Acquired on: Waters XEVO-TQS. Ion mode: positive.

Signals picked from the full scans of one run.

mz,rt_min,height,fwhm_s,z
166.873,15.28,1.2e7,32,-
166.809,15.28,1.1e7,35,-
167.129,15.28,1.1e7,32,-
487.923,15.28,1.1e7,22,-
166.745,15.28,1.1e7,38,-
166.681,15.28,1.1e7,38,-
167.193,15.28,1.0e7,38,-
385.899,15.28,9.8e6,32,-
191.259,15.28,9.6e6,38,-
167.257,15.28,8.6e6,28,-
118.101,15.33,1.6e7,137,-
421.934,15.33,1.1e7,28,-
421.870,15.33,9.5e6,200,-
118.037,15.39,1.3e7,112,-
118.229,15.39,1.3e7,99,-
117.845,15.39,1.2e7,229,-
117.781,15.44,1.2e7,106,-
422.126,15.44,1.0e7,172,-
117.717,15.44,9.9e6,121,-
118.293,15.44,8.8e6,121,-
118.165,15.49,1.5e7,109,-
117.973,15.49,1.4e7,115,-
346.088,15.60,3.7e7,16,-
346.280,15.60,3.5e7,16,-
346.024,15.60,3.3e7,16,-
346.216,15.60,3.2e7,16,-
345.960,15.60,3.2e7,16,-
346.152,15.60,3.1e7,16,-
345.896,15.60,3.0e7,13,-
345.832,15.60,2.9e7,16,-
346.344,15.60,2.7e7,13,-
346.408,15.60,2.6e7,9,-
348.136,15.60,2.6e7,13,-
345.768,15.60,2.6e7,16,-
347.816,15.60,2.2e7,17,-
345.704,15.60,2.0e7,16,-
374.058,15.60,1.4e7,20,-
374.186,15.60,1.4e7,23,-
345.640,15.60,1.3e7,23,-
374.122,15.60,1.3e7,16,-
